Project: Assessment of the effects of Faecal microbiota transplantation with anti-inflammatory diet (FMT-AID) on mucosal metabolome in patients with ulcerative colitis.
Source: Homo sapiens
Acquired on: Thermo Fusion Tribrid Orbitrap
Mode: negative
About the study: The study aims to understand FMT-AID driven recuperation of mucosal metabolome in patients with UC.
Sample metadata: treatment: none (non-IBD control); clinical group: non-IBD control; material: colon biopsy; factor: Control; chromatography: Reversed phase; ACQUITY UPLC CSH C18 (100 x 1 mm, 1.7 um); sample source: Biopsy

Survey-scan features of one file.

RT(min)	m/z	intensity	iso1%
10.76	355.1584	7.6e4	-
10.76	405.1740	6.7e4	18
10.76	568.2660	5.1e4	38
10.76	243.1967	4.6e4	-
10.76	464.3340	4.3e4	33
10.76	564.2402	3.8e4	32
10.76	257.2124	2.8e4	-
10.76	464.4259	2.3e4	-
10.76	492.1821	1.7e4	-
10.76	600.2037	1.6e4	-
10.76	130.9287	1.5e4	-
10.76	333.1843	1.4e4	-
10.76	749.5824	9.3e3	-
10.79	134.8945	3.7e4	-
10.79	447.3328	3.6e4	-
10.79	452.2867	2.4e4	-
10.79	351.2542	2.2e4	-
10.79	363.2544	1.3e4	-
10.79	197.0407	1.1e4	-
10.82	438.2628	7.2e4	-
10.82	301.2386	2.6e4	-
10.82	115.9228	1.1e4	-
10.85	347.2593	8.9e4	-
10.85	496.3410	8.4e4	24
10.85	299.2231	4.1e4	-
10.85	489.2861	3.7e4	-
10.85	494.3254	3.7e4	-
10.85	612.3313	2.5e4	-
10.85	509.3962	2.1e4	-
10.85	464.3421	1.6e4	-
10.85	405.2777	1.4e4	-
10.88	333.2206	4.5e4	-
10.88	632.3184	3.2e4	-
10.88	335.2358	2.7e4	-
10.88	477.3432	2.6e4	-
10.88	458.2682	2.3e4	-
10.88	554.3021	1.7e4	-
10.88	335.2177	1.2e4	-
10.88	532.3411	9.5e3	-
10.91	367.2466	5.9e4	-
10.91	747.3996	1.8e4	-
10.91	500.2565	1.8e4	-
10.91	465.2984	1.5e4	-
10.94	173.5383	6.1e4	-
10.94	544.2663	4.1e4	-
10.94	727.4184	3.4e4	47
10.94	325.1735	2.3e4	-
10.94	669.4596	1.7e4	-
10.94	100.9353	1.2e4	-
10.94	325.1994	8.7e3	-
10.94	118.9326	8.4e3	-
10.97	552.3307	8.6e4	20
10.97	393.2779	7.8e4	23
10.97	554.3829	6.7e4	28
10.97	365.2699	3.3e4	-
10.97	523.2873	2.5e4	-
10.97	445.2726	1.2e4	-
10.97	182.0458	7.8e3	-
11.00	383.1896	7.7e4	16
11.00	828.5775	2.7e4	54
11.00	408.2159	2.6e4	-
11.00	309.1533	2.4e4	-
11.00	402.2497	2.3e4	-
11.00	394.3326	2.3e4	-
11.00	291.1641	1.7e4	-
11.00	789.5489	1.6e4	-
11.00	570.4662	1.6e4	-
11.00	534.3183	1.5e4	-
11.00	429.2970	1.5e4	-
11.00	379.2164	1.4e4	-
11.00	325.2502	1.4e4	-
11.00	311.2302	1.2e4	-
11.00	666.4411	1.1e4	-
11.00	339.2698	1.1e4	-
11.00	102.9333	9.9e3	-
11.00	115.9345	8.9e3	-
11.00	597.4853	8.7e3	-
11.03	434.2680	6.2e4	-
11.03	353.2158	5.5e4	27
11.03	323.1688	2.9e4	-
11.03	614.3468	2.6e4	-
11.03	399.2307	2.5e4	-
11.03	463.3435	1.7e4	-
11.03	285.1263	1.6e4	-
11.03	507.3694	1.5e4	-
11.03	470.1975	1.5e4	-
11.03	461.3275	1.5e4	-
11.03	852.5773	1.5e4	-
11.03	99.0086	1.0e4	-
11.03	389.2463	1.0e4	-
11.03	103.0035	9.5e3	-
11.03	178.9773	8.0e3	-
11.06	433.2725	4.8e4	-
11.06	581.2552	1.9e4	-
11.06	404.2653	1.6e4	-
11.06	593.4790	1.3e4	-
11.06	528.2999	1.3e4	-
11.06	251.0926	1.3e4	-
11.06	568.4948	1.2e4	-
11.06	319.1914	1.2e4	-
11.06	465.3583	1.1e4	-
11.06	445.3327	1.1e4	-
11.06	379.2688	1.1e4	-
11.06	499.3085	1.0e4	-
11.09	608.3183	8.6e4	25
11.09	580.4948	5.9e4	42
11.09	530.3022	4.8e4	-
11.09	257.2124	3.8e4	-
11.09	329.2699	2.0e4	-
11.09	325.2751	1.3e4	-
11.09	610.5419	1.0e4	-
11.12	590.3466	4.6e4	-
11.12	584.5274	3.7e4	43
11.12	647.4302	9.5e3	-
11.15	520.2658	5.0e4	-
11.15	367.2313	3.9e4	-
11.15	653.4062	3.3e4	-
11.15	276.1721	2.0e4	-
11.15	552.2039	2.0e4	-
11.15	411.2069	1.7e4	-
11.15	313.2751	1.7e4	-
11.15	305.2255	1.2e4	-
11.15	501.3142	1.1e4	-
11.17	423.2519	8.1e4	24
11.17	513.3223	5.1e4	31
11.17	468.1823	4.9e4	23
11.17	267.1439	4.5e4	-
11.17	788.5456	3.7e4	-
11.17	535.4008	2.2e4	-
11.17	335.2636	2.1e4	-
11.17	133.0141	1.7e4	-
11.17	467.3743	1.6e4	-
11.17	453.2625	1.5e4	-
11.17	136.8915	1.5e4	-
11.17	166.9985	1.5e4	-
11.17	512.2991	1.4e4	-
11.17	467.2776	1.2e4	-
11.17	477.2982	1.1e4	-
11.17	771.5194	1.1e4	-
11.17	426.1717	9.3e3	-
11.20	655.4219	1.1e5	39
11.20	747.5664	1.1e5	-
11.20	701.4275	9.8e4	47
11.20	293.1795	9.7e4	-
11.20	209.0948	8.2e4	-
11.20	494.3619	7.0e4	24
11.20	299.1490	6.6e4	-
11.20	421.2269	3.6e4	-
11.20	428.3173	3.3e4	34
11.20	381.2470	3.2e4	28
11.20	377.2464	3.1e4	-
11.20	467.3144	2.3e4	-
11.20	716.5243	2.2e4	55
11.20	766.5402	2.0e4	-
11.20	355.2642	1.9e4	-
11.20	337.2058	1.8e4	-
11.20	395.2629	1.6e4	-
11.20	321.2435	1.6e4	-
11.20	379.1796	1.4e4	-
11.20	434.2757	1.4e4	-
11.20	778.5774	1.3e4	-
11.20	508.3408	1.2e4	-
11.20	700.5300	1.1e4	-
11.20	885.5512	1.1e4	-
11.20	557.4580	1.0e4	-
11.20	147.0298	9.7e3	-
11.20	764.5250	8.2e3	-
11.23	509.2886	7.9e4	28
11.23	750.5459	7.8e4	46
11.23	435.2882	4.5e4	24
11.23	746.5138	3.7e4	65
11.23	457.2269	3.2e4	-
11.23	511.3041	3.2e4	-
11.23	698.5133	2.9e4	-
11.23	429.1797	2.6e4	-
11.23	249.1532	2.3e4	-
11.23	744.5552	2.1e4	-
11.23	776.5622	2.1e4	-
11.23	742.5401	2.0e4	-
11.23	726.5456	1.9e4	-
11.23	774.5460	1.8e4	77
11.23	299.2017	1.6e4	-
11.23	724.5301	1.6e4	-
11.23	728.5609	1.4e4	-
11.23	773.5344	1.4e4	-
11.23	701.5133	1.3e4	-
11.23	489.3584	1.3e4	-
11.23	130.9467	1.2e4	-
11.23	438.2711	1.0e4	-
11.23	405.2683	8.8e3	-
11.23	368.2345	8.6e3	-
11.23	431.1744	8.2e3	-
11.23	183.0116	7.2e3	-
11.26	731.4050	6.9e4	42
11.26	447.2518	4.3e4	-
11.26	634.3340	4.2e4	31
11.26	448.2835	3.7e4	-
11.26	311.1796	1.7e4	-
11.26	342.2650	1.7e4	-
11.26	130.9288	1.7e4	-
